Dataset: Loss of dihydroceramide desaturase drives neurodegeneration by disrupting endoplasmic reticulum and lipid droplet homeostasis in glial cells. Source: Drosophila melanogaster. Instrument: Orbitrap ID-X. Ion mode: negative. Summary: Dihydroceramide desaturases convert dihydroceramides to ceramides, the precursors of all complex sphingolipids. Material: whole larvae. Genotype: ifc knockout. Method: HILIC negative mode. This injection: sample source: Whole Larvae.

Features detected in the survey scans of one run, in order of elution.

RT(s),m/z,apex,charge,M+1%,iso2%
459,356.989,8.1e4,-,-,-
459,203.020,7.4e4,-,-,-
459,97.041,5.3e4,-,-,-
459,90.010,4.9e4,-,-,-
459,763.193,4.7e4,-,-,-
459,112.986,4.0e4,-,-,-
459,121.041,3.4e4,-,-,-
459,876.095,3.1e4,-,-,-
459,95.980,2.2e4,-,-,-
459,138.980,2.1e4,-,-,-
459,100.986,2.1e4,-,-,-
459,134.061,2.0e4,-,-,-
459,94.013,1.7e4,-,-,-
459,272.000,1.7e4,-,-,-
460,91.022,1.6e5,-,-,-
460,283.264,1.3e5,1,25,-
460,956.017,5.7e4,-,-,-
460,955.834,4.1e4,-,-,-
460,116.025,3.4e4,-,-,-
460,925.245,2.7e4,-,-,-
460,164.072,2.0e4,-,-,-
460,199.171,1.9e4,-,-,-
460,111.020,1.9e4,-,-,-
460,402.995,1.9e4,-,-,-
460,133.041,1.8e4,-,-,-
460,96.009,1.4e4,-,-,-
460,144.020,1.3e4,-,-,-
460,202.068,7.5e4,-,-,-
460,780.093,7.0e4,-,-,-
460,317.146,5.9e4,-,-,-
460,98.025,5.1e4,-,-,-
460,256.237,4.4e4,-,-,-
460,421.075,3.5e4,-,-,-
460,157.052,3.1e4,-,-,-
460,114.936,3.0e4,-,-,-
460,542.047,2.5e4,-,-,-
460,87.009,2.4e4,-,-,-
460,163.040,2.1e4,-,-,-
460,125.036,1.3e4,-,-,-
461,202.058,1.4e5,-,-,-
461,173.489,1.1e5,-,-,-
461,130.087,1.1e5,-,-,-
461,202.087,1.1e5,-,-,-
461,202.091,9.1e4,-,-,-
461,99.020,8.3e4,-,-,-
461,83.025,7.3e4,-,-,-
461,91.030,6.6e4,-,-,-
461,74.025,6.2e4,-,-,-
461,119.025,5.9e4,-,-,-
461,425.081,5.1e4,-,-,-
461,955.654,5.0e4,-,-,-
461,135.045,5.0e4,-,-,-
461,101.024,4.2e4,-,-,-
461,76.970,4.1e4,-,-,-
461,113.036,4.1e4,-,-,-
461,82.030,3.6e4,-,-,-
461,955.743,2.9e4,-,-,-
461,121.030,2.5e4,-,-,-
461,279.233,2.3e4,-,-,-
461,245.093,2.1e4,-,-,-
461,106.041,1.9e4,-,-,-
461,74.991,1.6e4,-,-,-
461,201.658,1.6e4,-,-,-
461,665.216,1.3e5,1,26,10
461,173.488,9.8e4,-,-,-
461,781.104,9.6e4,-,-,-
461,202.067,9.1e4,-,-,-
461,141.021,8.4e4,-,-,-
461,227.202,5.7e4,-,-,-
461,201.071,5.4e4,-,-,-
461,116.072,4.6e4,-,-,-
461,281.249,4.3e4,-,-,-
461,764.202,3.7e4,-,-,-
461,118.051,3.2e4,-,-,-
461,151.040,1.9e4,-,-,-
461,114.020,1.7e4,-,-,-
461,358.009,1.6e4,-,-,-
461,172.063,1.6e4,-,-,-
461,108.020,1.4e4,-,-,-
461,92.025,3.5e4,-,-,-
461,138.031,1.9e4,-,-,-
461,78.957,1.8e4,-,-,-
461,115.076,1.2e4,-,-,-
462,522.078,1.8e5,1,21,-
462,282.015,8.7e4,-,-,-
462,926.256,3.7e4,1,34,-
462,130.014,3.6e4,-,-,-
462,261.030,3.4e4,-,-,-
462,158.036,1.3e4,-,-,-
462,782.115,9.2e4,1,35,-
463,199.171,1.2e4,-,-,-
463,88.040,1.7e5,1,5,-
463,114.056,1.3e5,-,-,-
463,74.025,5.8e4,-,-,-
464,202.071,4.5e4,-,-,-
464,781.106,3.3e4,-,-,-
464,260.022,2.8e4,-,-,-
464,764.205,1.4e4,-,-,-
464,119.050,1.8e4,-,-,-
464,543.056,1.5e4,-,-,-
465,260.041,4.6e4,-,-,-
465,93.035,1.3e4,-,-,-
465,205.035,1.6e5,-,-,-
465,141.021,6.0e4,-,-,-
465,341.108,1.5e5,1,12,-
465,260.043,2.1e4,-,-,-
465,602.148,1.6e4,-,-,-
465,543.058,1.4e4,-,-,-
466,91.022,1.3e5,-,-,-
466,130.087,8.2e4,-,-,-
466,83.025,4.9e4,-,-,-
466,125.024,2.5e4,-,-,-
467,87.009,1.7e4,-,-,-
467,74.025,4.9e4,-,-,-
468,128.035,1.5e5,-,-,-
468,113.036,2.6e4,-,-,-
468,358.000,7.0e4,1,9,6
468,666.219,3.5e4,-,-,-
468,93.001,3.1e4,1,6,-
469,83.025,5.0e4,-,-,-
469,88.988,4.1e4,-,-,-
469,121.041,2.5e4,-,-,-
469,99.020,5.6e4,-,-,-
470,119.025,3.7e4,-,-,-
470,665.216,1.5e5,1,25,-
471,98.956,5.3e4,-,-,-
471,118.942,1.4e4,-,-,-
472,194.928,4.5e4,-,-,-
473,112.986,2.0e4,-,-,-
474,282.953,3.9e4,-,-,-
474,96.962,2.0e4,1,8,-
474,157.052,1.7e4,-,-,-
475,184.986,1.3e5,1,3,-
475,203.104,1.3e5,-,-,-
475,112.052,4.8e4,1,5,-
475,91.030,4.5e4,-,-,-
475,116.072,2.9e4,-,-,-
475,263.476,1.4e4,-,-,-
475,95.980,1.4e4,-,-,-
475,505.989,7.7e4,1,9,3
475,119.025,3.7e4,-,-,-
475,527.960,2.1e4,1,26,15
475,136.943,1.6e4,-,-,-
477,98.956,2.7e4,-,-,-
477,426.022,1.5e4,-,-,-
477,88.040,1.2e5,-,-,-
477,253.071,3.2e4,1,5,-
477,88.988,2.8e4,-,-,-
478,112.052,4.7e4,-,-,-
479,178.051,8.8e4,-,-,-
480,112.052,5.0e4,-,-,-
480,123.902,2.0e4,-,-,-
480,157.052,1.9e4,-,-,-
480,112.986,1.9e4,-,-,-
481,242.115,1.3e5,-,-,-
481,103.040,3.2e4,-,-,-
481,93.001,2.9e4,-,-,-
481,118.051,2.2e4,-,-,-
481,303.039,1.9e4,1,12,-
482,88.988,2.4e4,-,-,-
482,135.045,3.4e4,-,-,-
482,275.089,1.8e4,1,13,-
483,260.125,1.1e5,1,10,-
483,112.052,5.2e4,-,-,-
483,119.025,3.5e4,-,-,-
483,116.072,3.1e4,-,-,-
483,92.025,2.1e4,-,-,-
483,159.031,1.9e4,-,-,-
483,100.986,1.6e4,-,-,-
483,95.980,1.4e4,-,-,-
483,242.115,1.6e5,1,9,1
483,114.056,8.9e4,-,-,-
483,123.902,1.7e4,-,-,-
485,97.041,4.7e4,-,-,-
485,113.036,2.5e4,-,-,-
488,93.001,2.6e4,-,-,-
488,116.929,2.1e4,-,-,-
488,94.013,1.9e4,-,-,-
488,128.035,1.2e5,-,-,-
488,156.946,3.2e4,-,-,-
488,98.025,3.0e4,-,-,-
488,157.052,1.8e4,-,-,-
488,116.025,1.8e4,-,-,-
488,276.028,1.6e4,1,12,-
488,100.986,1.6e4,-,-,-
489,111.009,6.0e4,-,-,-
491,87.009,3.7e4,-,-,-
491,611.146,1.7e4,1,24,-
491,827.270,1.5e4,1,31,-
492,96.960,6.6e4,-,-,-
493,212.989,1.5e5,-,-,-
493,119.025,3.5e4,-,-,-
493,156.946,1.7e5,-,-,-
493,126.989,1.1e5,-,-,-
493,87.009,8.8e4,-,-,-
493,99.020,6.1e4,-,-,-
494,128.035,1.4e5,-,-,-
494,103.040,3.5e4,-,-,-
494,827.271,1.5e4,-,-,-
494,130.041,1.3e4,1,12,-
